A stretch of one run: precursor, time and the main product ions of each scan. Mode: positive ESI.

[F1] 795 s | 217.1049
67.0518 20
84.9106 48
84.9295 9
84.9598 77
127.0763 100
127.1205 11
127.1359 4
127.1587 4
138.9700 42
142.8332 4
144.9405 35
144.9749 5
155.0692 8
173.0453 17
215.0284 4
217.1020 27

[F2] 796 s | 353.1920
74.0584 33
81.0698 16
89.0583 100
89.0878 14
89.1146 3
90.9765 76
109.0263 52
121.0594 59
121.0931 10
123.1142 91
123.1616 3
124.1200 70
124.1681 5
151.9189 6
154.0542 29
176.9193 6
179.1060 14
228.9379 38
242.8753 50
280.8448 16
280.8852 5
309.1705 38
309.2196 3
321.2065 50
321.2785 2
323.1461 18
336.0121 6
353.1898 16

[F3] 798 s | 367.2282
70.0642 15
80.9484 8
110.0319 45
176.1429 100
176.2165 4
186.9098 15
190.0842 17
192.0911 8
195.1303 4
217.1004 13
252.9287 20
256.1767 10
266.1718 19
267.0948 23
267.1225 7
276.8307 13
277.0925 28
277.1777 2
292.9426 12
293.1758 21
303.7141 10
305.1294 15
314.8531 15
321.1226 19
322.1836 13
323.1826 9
336.9795 12

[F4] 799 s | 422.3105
89.0591 34
98.9188 20
118.0384 4
133.0043 9
136.9236 9
151.0808 3
220.9334 8
220.9508 4
242.8628 12
279.8659 7
306.8146 16
319.1419 8
321.0191 11
323.8242 9
329.0507 7
335.1894 6
337.1916 13
341.2397 15
377.2262 5
378.2292 12
390.1870 16
391.2068 16
391.7145 3
398.2622 14
404.2312 8
404.2506 5
422.3089 100

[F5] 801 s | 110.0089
68.9825 65
69.0340 100
69.0508 16
78.5108 13
82.5249 27
106.5543 6

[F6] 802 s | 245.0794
62.0574 35
64.9745 36
72.0780 18
82.9433 77
111.0432 7
112.0739 69
113.9063 100
113.9429 6
139.0072 95
141.9352 29
149.9078 74
154.0154 34
173.9099 10
186.1258 83
186.1553 7
188.9044 80
188.9346 13
189.0767 60
189.1205 5
198.8079 12
199.1362 8
199.1720 9
213.1074 9
226.9018 29
226.9513 4

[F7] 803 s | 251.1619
73.0637 34
73.0985 4
84.9591 66
85.0084 3
93.0029 58
93.0296 4
93.0422 3
109.9817 28
117.9954 16
122.1218 12
126.0950 23
149.0954 55
149.1356 4
153.0214 65
153.0798 4
170.0453 32
191.0019 33
206.2282 7
207.0684 3
212.0942 74
212.1344 10
212.1809 3
213.0789 5
251.1639 100

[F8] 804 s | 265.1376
66.0183 46
66.0406 4
103.9537 53
119.0473 30
133.0220 100
133.0553 11
133.0874 8
149.9135 17
167.1052 38
185.0291 6
185.8847 41
188.9040 50
188.9432 5
191.1058 27
192.0978 26
192.1245 4
204.9030 25
206.1205 47
208.8949 20
208.9399 2
209.1141 17
230.1832 3
239.0350 45
239.1039 2
265.1365 47

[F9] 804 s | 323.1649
72.0412 29
84.0796 23
133.0639 44
136.0603 85
136.0743 94
139.0822 100
139.1212 6
142.0661 91
156.9492 43
157.0982 53
165.0890 57
183.0586 53
183.9381 7
189.0412 77
190.2287 10
193.0884 12
196.9670 11
206.8994 18
213.0844 43
237.9628 81
246.8095 11
247.0913 18
260.2921 13
263.3098 12
279.1186 49
279.1561 9
286.8696 19
306.1718 52
306.8351 41

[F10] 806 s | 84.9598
63.9272 100
63.9706 4
76.0304 10

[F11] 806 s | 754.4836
80.9466 23
159.8954 2
305.7681 1
340.2436 22
340.3053 1
350.2290 19
350.2654 4
356.9057 10
385.2689 11
416.9968 2
419.4072 3
419.9988 8
424.9584 8
445.7134 1
534.2330 6
545.9656 12
553.5389 5
562.7558 15
562.8359 1
596.7007 2
602.7336 2
606.8143 7
616.4677 2
620.8151 15
654.3937 9
656.7634 5
697.7711 2
699.4772 7
699.5218 2
708.7923 1
710.1865 2
710.6263 4
738.7852 6
754.4846 100

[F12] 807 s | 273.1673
111.0143 22
112.9949 3
157.9563 3
202.1082 41
216.9342 28
226.9012 27
227.0985 74
234.9214 12
239.0296 60
239.0614 9
273.1639 100

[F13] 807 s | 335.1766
81.0678 65
81.1025 3
123.0407 27
123.0631 3
131.0456 89
131.0847 2
136.0601 68
136.9279 22
143.0874 29
147.0288 100
147.0792 6
147.0995 4
153.9505 4
157.0977 48
206.9229 6
207.0958 22
207.1499 4
223.7616 5
236.0996 39
244.8703 19
247.0937 30
251.0291 29
261.0960 11
265.1889 38
265.2493 3
267.8336 9
275.1267 22
277.1391 41
279.1142 35
319.1515 17
319.1931 21

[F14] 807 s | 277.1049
80.9477 46
90.9743 90
91.0095 8
91.0230 5
91.0603 19
91.0704 8
102.0925 43
110.0978 40
112.0449 56
137.0953 84
137.1467 4
147.1140 47
149.9697 33
150.9143 100
150.9823 4
178.8822 6
188.1488 25
189.0387 13
202.1065 70
207.1094 17
208.9292 79
220.0725 10
237.8576 17
241.1252 35
254.0189 15

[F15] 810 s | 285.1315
71.0475 100
71.0898 6
80.9492 10
81.0713 54
81.1025 6
93.9557 6
96.9227 87
96.9738 5
123.1167 6
132.0939 8
153.8694 9
158.8508 34
158.8953 29
180.0368 38
180.0847 3
184.1774 7
184.1901 4
185.0419 30
185.1842 3
186.0826 21
202.1065 31
202.7992 35
239.0851 67
239.1286 6
239.1517 7
241.0968 20
245.8921 8
285.1306 19

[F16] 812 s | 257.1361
80.9456 33
82.9438 72
82.9743 5
84.9604 30
102.9943 41
113.9534 15
142.0766 21
148.1099 56
148.1674 4
171.1379 69
185.7797 5
198.9300 100
198.9885 7
200.9083 18
241.1345 32
252.7609 29
252.8242 5

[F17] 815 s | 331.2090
81.0673 3
83.0862 4
84.9602 8
102.9644 1
108.0905 3
126.0512 4
130.0450 13
130.1045 1
173.8651 1
192.9904 3
202.1072 1
202.1368 1
215.0500 10
215.0930 1
230.0012 4
319.3793 1
326.7932 4
331.2088 100

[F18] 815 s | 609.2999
82.9832 48
84.0789 42
95.0839 37
133.0832 53
166.1548 89
200.9515 17
298.1956 50
337.3116 8
372.9317 46
405.8430 9
406.8526 27
408.1132 8
414.8612 24
416.0811 42
416.8692 43
420.9442 29
421.5123 13
453.7782 14
455.2690 47
455.8327 8
475.8144 31
493.4291 86
518.6645 8
518.7642 23
522.7694 96
527.0186 23
540.8165 37
544.6861 21
562.2902 62
563.7288 17
576.5165 10
591.6811 23
591.8505 40
609.2924 100

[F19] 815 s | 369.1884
80.0226 57
80.9475 54
80.9843 4
91.0644 34
96.9208 70
96.9654 4
119.0087 94
119.0314 14
136.0903 9
137.0572 24
153.0511 48
153.0935 3
167.9793 61
168.0239 4
168.0558 4
184.1415 74
184.1979 7
190.9087 100
190.9771 4
200.1628 42
220.9311 20
237.2298 5
241.0466 9
257.1508 94
257.2256 5
270.3187 8
271.8630 23
272.8295 69
272.8789 5
307.0410 19
313.1613 9
313.7085 5
351.0869 29
367.4127 9

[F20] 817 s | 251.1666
80.9466 58
80.9849 3
84.9592 82
84.9970 3
86.0586 56
89.0587 76
95.9840 24
99.9876 86
112.9656 10
112.9949 8
113.0278 24
119.0902 100
119.1223 9
136.0598 74
137.0617 45
137.0859 13
178.9499 47
222.1433 65
222.2300 3
225.2691 12

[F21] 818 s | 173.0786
67.9210 16
85.9449 32
96.9603 95
97.0619 6
97.9674 62
97.9919 61
100.9304 100
101.0325 2
101.9372 56
101.9824 4
102.9487 42
106.9497 16
112.9921 39
113.0352 4
132.9004 30

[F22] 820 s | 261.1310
84.9571 5
84.9696 1
88.0748 32
88.0997 2
88.1152 1
127.8636 19
127.9170 1
129.0687 13
129.1160 1
147.1423 2
158.9126 12
160.9886 15
163.9880 1
173.0491 4
202.9169 12
202.9736 1
261.1323 100

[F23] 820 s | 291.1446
82.9997 17
149.1302 100
149.1754 8
149.1955 3
159.1136 24
160.1311 55
160.1631 6
173.8951 16
177.0499 88
177.0809 12
187.0646 53
204.9925 40
218.7509 9
233.0750 29
249.1423 45
253.0515 31
264.0908 28
275.1628 94
275.1994 14
275.2439 5
276.1185 18
278.1398 15
280.7161 17

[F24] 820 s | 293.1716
71.0471 32
78.0342 39
78.0857 4
80.9481 100
80.9803 7
84.9576 49
84.9836 5
90.9748 91
108.9404 7
116.9995 27
123.0395 48
131.0868 44
131.1400 4
157.0980 58
157.1348 4
157.1531 4
159.0313 17
163.0705 76
163.1098 6
163.1305 3
167.0349 69
181.9058 26
191.0892 15
209.0759 23
233.8716 4
235.1345 47
237.1332 4
249.1433 22
274.8344 9
275.1565 16
276.2281 12
276.7214 17
276.7443 6
278.7133 9
278.8266 3
293.1707 38

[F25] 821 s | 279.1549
84.9597 67
84.9859 4
99.0783 97
124.9911 57
125.0157 11
145.0172 86
153.9582 43
196.0507 6
212.9454 98
221.1155 23
224.1322 5
229.1240 13
233.0723 100
241.0724 43
279.1557 18

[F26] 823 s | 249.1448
84.9583 98
108.0282 14
129.0722 100
133.0327 97
136.0493 46
136.0983 4
149.8717 16
156.9522 14
198.9161 56
198.9745 5
204.9113 11
207.0685 85
207.1110 5
207.1286 3
212.9483 54
214.9380 23
249.1478 40

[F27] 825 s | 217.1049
82.9458 52
83.0499 62
83.0853 4
118.9206 71
119.0051 47
119.0346 5
120.0669 34
127.0740 52
132.9911 9
133.0485 60
135.0360 34
136.9300 100
145.8791 6
154.9400 52
154.9970 5
158.1521 45
158.2057 4
162.0661 40
190.1586 20
190.1823 4
192.2261 29
217.1019 20

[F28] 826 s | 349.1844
60.0533 2
77.9259 4
81.0703 19
84.0787 7
86.0583 9
109.0275 2
123.1307 2
137.9619 15
179.0712 7
209.0767 14
233.2925 2
234.7878 2
250.0712 10
305.0567 6
317.1697 3
333.7952 13
349.1839 100

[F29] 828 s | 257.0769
79.0551 100
79.1060 5
102.0919 39
104.0694 48
104.1061 2
155.8577 14
164.8737 54
164.9269 6
181.1569 53
181.1929 5
204.9063 3
205.2600 38
211.0524 6
213.1448 41
213.1849 6
214.0891 37
216.9739 3
218.9069 22
223.7883 12

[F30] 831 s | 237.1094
93.0672 72
161.0333 64
166.8755 14
180.1097 100
180.1511 8
205.0837 25
219.0826 45
221.2146 24

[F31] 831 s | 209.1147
82.9794 100
83.0063 9
83.0186 6
107.0840 59
107.1186 3
122.9688 35
128.9552 83
128.9939 5
129.0154 3

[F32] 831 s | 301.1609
71.0497 42
71.0956 2
82.0710 7
84.9578 42
84.9828 4
96.9192 45
96.9474 3
96.9754 2
145.0482 8
186.2230 24
215.1122 43
215.1784 2
229.1019 15
241.7851 3
262.0250 10
262.2773 3
266.1317 27
266.1737 3
266.2248 1
271.1487 23
283.0666 9
301.1602 100

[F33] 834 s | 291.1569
81.0684 100
84.0777 16
90.9769 39
91.0060 5
115.0739 46
115.1011 6
120.1256 7
123.0778 40
135.0504 30
142.1218 51
151.0727 100
160.1369 17
179.0651 15
190.9069 38
190.9468 2
190.9684 2
191.1436 32
202.1022 16
207.0670 55
207.1014 9
217.8850 16
247.2076 42
254.8927 35
275.1582 19
291.1529 57

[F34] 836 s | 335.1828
80.9454 10
82.0730 24
88.0727 61
113.0589 65
113.0911 7
124.0423 73
124.0744 9
140.1419 15
145.1015 50
155.0349 25
166.0885 100
166.1619 5
168.9639 38
169.0091 68
184.0724 23
194.1485 9
201.8857 36
202.1119 8
229.1944 17
230.0827 27
239.1072 59
243.0990 29
249.1446 46
263.1223 57
275.9513 4
277.1366 16
280.2559 11
303.1640 21
305.1692 10
306.1772 62
319.1995 31
330.8460 4
335.1788 74

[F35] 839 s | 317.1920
126.0537 13
126.0841 1
163.0602 2
164.0714 22
166.0889 21
168.1050 15
168.1550 1
171.1536 20
171.2185 1
180.9447 2
181.0477 6
187.1461 12
188.9246 2
200.1626 6
212.0979 20
214.0986 14
214.1467 1
245.1850 28
245.2314 3
259.1305 9
259.1697 1
268.1470 6
277.2144 1
300.1609 4
302.0996 6
317.1937 100

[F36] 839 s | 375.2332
71.0467 19
71.0693 2
74.0595 20
85.0683 3
99.0426 9
141.1487 15
221.9336 3
235.0883 6
245.9306 3
251.2414 2
272.2200 8
282.2892 2
284.1842 4
285.1890 13
293.8246 11
304.0662 3
307.1537 8
308.8602 2
315.1946 14
316.9044 4
320.1884 2
335.3416 2
343.2048 4
359.1835 5
370.0251 3
375.2343 100

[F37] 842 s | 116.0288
70.0641 100
70.0865 15
104.0609 73
104.0829 9
104.1049 3

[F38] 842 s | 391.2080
73.0272 31
86.0576 17
86.0978 37
119.0576 20
123.1166 35
157.0568 3
171.0334 10
208.2014 11
208.2214 5
253.1789 12
256.1273 5
274.1352 19
274.9277 4
285.1458 42
289.1294 24
289.1612 5
297.2063 17
302.1897 12
304.0513 31
304.0980 3
306.2125 2
313.7778 13
333.1636 33
333.2199 2
336.1474 20
345.7036 17
353.9801 6
375.9229 5
376.2183 7
391.2068 100

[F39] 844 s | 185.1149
79.0523 6
84.9594 39
84.9864 2
93.0685 8
96.9586 14
97.9366 7
97.9901 27
99.9681 3
100.9570 15
128.1046 5
130.1595 100
143.0914 4
167.9720 11

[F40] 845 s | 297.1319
81.0692 66
82.9447 24
89.0611 100
89.0857 7
126.0377 3
135.1147 11
135.1361 2
136.0616 15
139.0765 35
139.1064 4
163.1112 31
167.8788 8
171.8109 8
191.1031 16
191.8348 3
192.9157 5
193.1097 20
199.0612 13
202.1062 8
206.8883 24
206.9481 2
214.9168 34
225.7386 6
231.0945 10
231.1708 16
297.1299 36

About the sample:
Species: Homo sapiens
Acquired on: 6540 Q-TOF LC/MS
Preparation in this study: Intracellular metabolites extracted with cold acetonitrile/water and methanol:ACN:water; HSS T3 C18 reversed-phase UPLC, Agilent 6540 Q-TOF, positive mode, data-dependent MS/MS.
Material: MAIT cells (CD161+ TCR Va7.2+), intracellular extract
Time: 16 h
Treatment: IL-12/IL-18 cytokines
Study: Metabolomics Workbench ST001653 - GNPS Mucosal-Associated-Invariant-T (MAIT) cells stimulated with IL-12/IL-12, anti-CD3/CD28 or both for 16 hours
